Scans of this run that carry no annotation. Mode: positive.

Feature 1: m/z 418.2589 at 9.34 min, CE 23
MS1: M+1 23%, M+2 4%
65.884=93|197.991=93|218.933=80|270.992=100

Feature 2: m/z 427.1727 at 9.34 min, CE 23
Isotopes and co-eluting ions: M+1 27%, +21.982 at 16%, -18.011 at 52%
54.021=3|57.070=3|90.944=3|194.100=3|336.722=3|409.722=3|427.173=100

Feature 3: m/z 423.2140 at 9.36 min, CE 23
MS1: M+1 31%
87.999=2|89.060=2|152.968=2|257.223=2|274.076=2|423.214=100

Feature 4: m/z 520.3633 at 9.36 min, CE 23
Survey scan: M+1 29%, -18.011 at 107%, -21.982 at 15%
59.836=74|67.530=87|79.523=85|95.175=100|146.958=93|153.071=90|170.236=95

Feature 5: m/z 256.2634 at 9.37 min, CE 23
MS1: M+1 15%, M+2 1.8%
256.263=100

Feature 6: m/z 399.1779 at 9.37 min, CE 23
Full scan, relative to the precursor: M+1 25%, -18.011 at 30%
57.070=1|98.097=1|116.107=1|134.117=2|380.353=1|381.355=1|399.178=100

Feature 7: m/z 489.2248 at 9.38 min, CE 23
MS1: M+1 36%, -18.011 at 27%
60.935=1|98.897=1|179.816=1|377.188=2|400.987=2|433.252=3|477.114=1|482.427=1|489.225=100

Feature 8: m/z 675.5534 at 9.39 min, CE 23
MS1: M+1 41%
675.553=100

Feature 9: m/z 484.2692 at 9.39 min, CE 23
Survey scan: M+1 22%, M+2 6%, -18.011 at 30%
82.044=8|85.101=11|89.060=20|95.947=8|96.109=8|118.903=8|121.883=8|126.034=8|133.086=17|193.028=8
326.339=8|353.755=8|399.178=22|467.357=15|484.275=100

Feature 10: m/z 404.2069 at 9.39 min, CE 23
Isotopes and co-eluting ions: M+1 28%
73.322=91|83.449=85|88.822=86|92.824=98|105.562=93|230.437=89|313.321=100

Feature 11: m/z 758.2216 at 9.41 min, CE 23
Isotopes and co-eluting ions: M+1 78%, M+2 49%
102.128=5|149.045=7|167.056=10|180.078=4|221.085=14|225.043=9|239.096=22|281.051=28|295.104=7|299.062=100
300.063=5|341.019=7|355.071=41|359.029=31|415.037=44|429.089=58|503.107=51|758.221=5

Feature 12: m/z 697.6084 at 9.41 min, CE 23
119.141=35|131.879=30|239.095=45|255.107=35|295.103=100|460.910=34|571.491=38|594.482=35

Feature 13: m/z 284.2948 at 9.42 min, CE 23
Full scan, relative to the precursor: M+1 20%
284.295=100

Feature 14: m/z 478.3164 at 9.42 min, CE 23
66.951=98|83.108=98|94.065=90|113.110=93|342.925=89|379.433=98|386.795=100

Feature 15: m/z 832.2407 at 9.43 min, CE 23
103.900=7|107.967=7|149.045=8|195.139=7|221.085=11|239.095=15|281.052=18|286.985=7|299.062=26|355.070=100
381.877=9|415.038=16|422.110=8|429.090=14|514.954=8|765.170=8

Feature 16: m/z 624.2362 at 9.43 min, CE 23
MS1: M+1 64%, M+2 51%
74.978=71|290.741=68|369.125=100|410.844=81|424.721=63|564.173=68

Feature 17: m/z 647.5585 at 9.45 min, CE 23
256.170=3|582.777=4|582.837=4|647.565=100

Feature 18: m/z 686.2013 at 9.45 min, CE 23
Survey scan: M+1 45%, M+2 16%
221.084=10|225.043=9|239.095=18|299.061=7|341.020=9|343.017=8|355.070=43|356.070=22|357.067=30|359.028=22
360.029=21|361.026=22|409.655=7|429.089=40|430.089=35|431.087=100|644.589=9|686.201=19

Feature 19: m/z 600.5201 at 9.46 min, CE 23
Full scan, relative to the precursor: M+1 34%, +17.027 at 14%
66.499=100|71.380=77|128.763=77|586.036=79

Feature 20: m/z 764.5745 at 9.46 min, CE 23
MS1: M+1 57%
102.128=100|164.948=4|400.235=4|478.729=4|500.391=5|607.391=9|663.454=27

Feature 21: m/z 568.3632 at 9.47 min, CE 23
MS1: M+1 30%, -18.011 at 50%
61.062=78|150.005=79|236.917=81|302.117=85|315.090=92|351.272=85|560.193=88|561.481=100

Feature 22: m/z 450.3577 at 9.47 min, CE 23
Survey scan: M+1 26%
62.977=78|62.979=71|96.114=85|103.903=100|157.827=72|234.288=74

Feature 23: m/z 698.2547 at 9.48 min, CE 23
102.128=100|124.134=17|221.084=29|239.095=22|263.812=16|295.103=29|369.122=47|494.547=19|509.458=25|670.851=19
684.660=18

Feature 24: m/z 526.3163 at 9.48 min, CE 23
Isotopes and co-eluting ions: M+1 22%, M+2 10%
133.086=51|157.095=42|158.933=41|167.135=42|174.150=36|327.200=100|441.223=90

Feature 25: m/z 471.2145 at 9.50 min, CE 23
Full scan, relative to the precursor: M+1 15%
126.957=4|172.791=4|193.152=5|237.134=4|253.045=4|380.128=4|471.215=100

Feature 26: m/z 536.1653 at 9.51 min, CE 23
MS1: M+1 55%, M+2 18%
94.037=17|123.167=17|144.102=19|216.239=18|279.944=18|281.050=22|299.063=100|415.035=36|464.513=18|489.799=19
503.106=32

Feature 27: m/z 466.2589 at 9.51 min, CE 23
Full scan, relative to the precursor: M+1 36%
53.838=90|57.223=85|59.243=86|61.851=96|66.238=92|82.772=90|144.754=100|222.318=93|295.625=98

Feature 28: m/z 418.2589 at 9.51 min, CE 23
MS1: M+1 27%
74.100=97|309.269=90|355.720=100|387.367=87

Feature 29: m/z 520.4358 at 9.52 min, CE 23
63.542=83|89.152=97|106.614=95|315.484=94|324.611=94|370.798=92|437.881=88|456.695=100

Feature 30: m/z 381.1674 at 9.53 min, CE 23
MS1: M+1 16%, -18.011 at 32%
70.037=1|84.079=1|116.028=1|126.850=1|129.111=1|234.811=2|266.981=1|349.068=1|381.167=100

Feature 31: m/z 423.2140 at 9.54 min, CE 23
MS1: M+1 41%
72.045=2|89.060=3|225.263=2|315.302=1|423.214=100

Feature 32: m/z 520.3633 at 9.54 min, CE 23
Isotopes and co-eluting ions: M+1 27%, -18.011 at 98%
62.045=47|64.049=50|114.046=54|118.138=56|128.008=56|202.066=100|224.899=62

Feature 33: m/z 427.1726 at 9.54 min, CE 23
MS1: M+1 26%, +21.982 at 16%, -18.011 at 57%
76.087=3|111.950=3|115.849=3|123.933=3|130.970=3|286.144=3|427.172=100

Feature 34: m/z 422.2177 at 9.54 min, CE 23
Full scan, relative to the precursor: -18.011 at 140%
63.052=98|121.842=87|155.934=84|268.317=85|302.858=100

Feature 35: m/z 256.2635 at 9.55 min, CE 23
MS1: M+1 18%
256.186=1|256.263=100

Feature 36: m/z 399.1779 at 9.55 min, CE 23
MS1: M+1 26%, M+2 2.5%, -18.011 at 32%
116.107=1|134.118=2|380.353=1|381.355=1|399.178=100

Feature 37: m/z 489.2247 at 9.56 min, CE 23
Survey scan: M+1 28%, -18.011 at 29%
81.952=1|217.939=1|342.709=2|349.862=1|377.189=4|433.249=3|489.225=100

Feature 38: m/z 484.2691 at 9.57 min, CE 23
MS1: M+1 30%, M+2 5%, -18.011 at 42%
76.904=8|133.086=13|202.066=13|399.177=16|484.275=100

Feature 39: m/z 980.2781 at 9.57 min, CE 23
149.045=25|221.085=41|225.044=29|239.095=59|281.052=29|295.103=23|299.062=100|324.398=14|341.020=18|355.069=98
359.029=58|415.037=39|429.089=98|492.967=17|503.108=48|511.031=14|648.956=16|771.397=14

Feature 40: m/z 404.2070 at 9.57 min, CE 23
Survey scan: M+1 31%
64.959=64|65.077=70|76.886=63|99.983=61|115.891=74|132.975=68|317.322=67|404.207=100

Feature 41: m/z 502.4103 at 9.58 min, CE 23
258.249=50|281.052=46|299.061=100|383.214=42|415.036=71|499.109=40

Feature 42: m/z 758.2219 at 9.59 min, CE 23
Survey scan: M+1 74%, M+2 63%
125.023=4|149.045=6|167.056=12|221.085=14|225.043=11|239.095=25|281.051=26|295.103=6|299.062=100|341.018=11
355.070=43|359.028=36|415.037=35|429.088=66|503.107=50|739.191=4|758.221=7

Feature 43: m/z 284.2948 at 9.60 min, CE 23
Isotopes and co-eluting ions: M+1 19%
284.294=100

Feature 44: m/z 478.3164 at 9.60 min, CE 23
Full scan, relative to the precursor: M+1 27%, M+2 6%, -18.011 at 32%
55.014=53|202.066=100|297.185=54|317.761=60|395.821=56|404.679=52

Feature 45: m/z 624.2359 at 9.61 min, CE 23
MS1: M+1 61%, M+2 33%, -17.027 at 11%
74.035=85|86.065=97|110.878=89|163.882=100|164.104=91

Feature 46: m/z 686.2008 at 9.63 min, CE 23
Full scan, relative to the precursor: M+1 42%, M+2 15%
73.047=5|221.084=14|239.095=16|240.096=5|299.062=11|341.018=9|355.069=27|356.071=15|357.067=34|359.029=17
360.028=9|361.027=16|429.088=47|430.089=39|431.086=100|477.000=6|643.590=6|686.199=13

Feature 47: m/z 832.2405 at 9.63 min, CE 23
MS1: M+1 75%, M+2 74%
87.998=7|147.838=7|221.085=16|239.095=19|281.052=11|299.062=42|355.070=100|359.029=9|415.035=12|483.108=7
503.113=9|712.945=8

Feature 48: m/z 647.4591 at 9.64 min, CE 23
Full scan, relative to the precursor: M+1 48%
441.293=1|647.459=100

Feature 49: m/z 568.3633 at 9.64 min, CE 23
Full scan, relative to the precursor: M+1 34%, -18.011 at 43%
65.910=49|67.920=49|95.102=50|202.089=100|208.879=47|218.880=46

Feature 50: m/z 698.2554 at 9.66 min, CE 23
102.128=11|221.085=3|243.195=3|295.103=6|334.414=3|369.122=6|375.797=3|383.351=3|394.463=3|397.331=57
425.362=24|453.394=23|476.253=3|481.424=31|509.456=100|537.487=83|547.995=3|565.518=3

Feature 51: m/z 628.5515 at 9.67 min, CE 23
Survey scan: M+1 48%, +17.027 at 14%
88.672=95|128.686=92|394.148=100|511.219=89

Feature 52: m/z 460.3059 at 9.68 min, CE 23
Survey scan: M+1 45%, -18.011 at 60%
50.987=87|58.086=75|58.928=71|65.992=67|278.906=77|350.738=85|397.132=85|428.327=100

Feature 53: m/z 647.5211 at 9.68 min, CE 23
441.291=12|647.520=100

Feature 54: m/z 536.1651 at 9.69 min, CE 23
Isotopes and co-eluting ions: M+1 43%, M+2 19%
74.990=18|94.861=19|174.172=21|238.265=18|281.051=44|293.287=20|299.062=100|361.972=20|415.036=42|503.105=32
520.068=23

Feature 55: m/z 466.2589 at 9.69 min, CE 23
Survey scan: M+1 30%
57.939=91|65.945=88|85.052=98|138.025=85|195.946=100|205.068=91

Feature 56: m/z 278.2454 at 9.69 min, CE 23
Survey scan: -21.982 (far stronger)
54.960=14|85.056=16|91.072=15|134.124=16|141.949=16|149.024=31|202.066=23|266.039=16|278.245=100

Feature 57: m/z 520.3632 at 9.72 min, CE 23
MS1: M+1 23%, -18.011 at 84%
123.854=79|138.054=76|153.041=85|186.051=81|378.969=100|380.057=89|387.732=92

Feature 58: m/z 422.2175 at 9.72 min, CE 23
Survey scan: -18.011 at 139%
85.091=49|202.089=100|240.907=47|328.710=53

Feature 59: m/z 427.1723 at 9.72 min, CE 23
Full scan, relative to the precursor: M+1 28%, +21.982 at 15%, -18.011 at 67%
55.669=3|62.441=3|67.393=3|85.135=4|88.147=3|110.611=3|137.296=3|142.686=3|147.434=3|154.279=3
154.446=4|427.173=100

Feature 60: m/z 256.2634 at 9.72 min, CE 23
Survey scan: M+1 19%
256.263=100

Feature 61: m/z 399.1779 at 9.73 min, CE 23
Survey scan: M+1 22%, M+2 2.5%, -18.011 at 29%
116.107=1|127.112=1|134.118=1|202.089=1|380.353=1|381.355=1|399.178=100

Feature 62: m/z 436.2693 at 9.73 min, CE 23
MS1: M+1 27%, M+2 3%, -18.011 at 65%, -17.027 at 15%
50.927=96|106.100=88|117.090=98|269.990=90|323.319=100

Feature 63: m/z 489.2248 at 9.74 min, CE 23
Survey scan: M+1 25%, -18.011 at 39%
52.924=1|89.881=1|119.026=1|137.887=2|215.845=1|221.795=1|377.190=2|433.251=4|489.226=100

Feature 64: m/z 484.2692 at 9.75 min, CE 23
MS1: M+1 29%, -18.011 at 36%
89.060=10|103.035=7|103.990=7|133.086=11|154.176=8|203.186=8|214.909=7|237.239=8|383.052=9|399.179=16
467.360=9|484.274=100

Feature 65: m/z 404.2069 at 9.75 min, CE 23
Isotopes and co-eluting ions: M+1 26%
258.965=90|306.108=92|383.266=100|397.405=94

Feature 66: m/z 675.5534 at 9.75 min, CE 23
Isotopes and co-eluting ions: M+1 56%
159.010=2|409.000=1|465.550=2|675.553=100

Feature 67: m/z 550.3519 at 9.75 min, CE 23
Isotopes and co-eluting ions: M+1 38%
62.222=91|63.742=90|72.155=96|72.311=90|73.262=97|84.528=98|115.374=97|120.636=90|134.631=94|158.013=98
248.389=100|274.577=99|283.818=98

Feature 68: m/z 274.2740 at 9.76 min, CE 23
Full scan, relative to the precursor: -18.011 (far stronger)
51.983=4|77.888=4|111.911=4|274.274=100

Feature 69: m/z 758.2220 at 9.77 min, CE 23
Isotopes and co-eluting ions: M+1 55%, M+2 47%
91.058=5|149.045=8|167.056=11|221.084=23|225.043=12|239.095=20|281.051=34|295.104=9|299.062=100|341.019=13
355.070=36|359.028=44|395.959=4|415.036=42|429.088=62|493.810=4|503.108=52|758.222=7

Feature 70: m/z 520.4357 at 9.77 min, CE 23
106.865=82|267.837=82|300.062=100

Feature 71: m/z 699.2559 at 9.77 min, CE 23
102.128=95|112.877=17|221.084=22|239.095=27|335.773=15|397.330=74|398.338=16|425.364=42|441.236=14|453.396=29
481.425=41|482.429=18|509.456=100|510.459=40|537.487=50|601.517=37|643.588=22|657.598=17

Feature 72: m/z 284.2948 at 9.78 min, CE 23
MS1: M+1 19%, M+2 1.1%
284.295=100

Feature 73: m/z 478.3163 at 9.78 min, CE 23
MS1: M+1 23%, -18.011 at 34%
98.110=93|104.026=100|108.060=87|148.014=96

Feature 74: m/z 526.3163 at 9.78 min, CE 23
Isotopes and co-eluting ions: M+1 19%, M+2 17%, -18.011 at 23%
63.035=27|89.060=32|115.024=29|133.086=43|327.201=100|441.226=39

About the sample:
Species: Homo sapiens
MS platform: Thermo Orbitrap Exploris 240
Sample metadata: treatment: HCMV infection (TB40/E-GFP); material: cultured fibroblast cells; strain: HFF-hTERT fibroblasts; time: 48 hours post infection; sample source: Primary human fibroblast cells (HFF)
Dataset: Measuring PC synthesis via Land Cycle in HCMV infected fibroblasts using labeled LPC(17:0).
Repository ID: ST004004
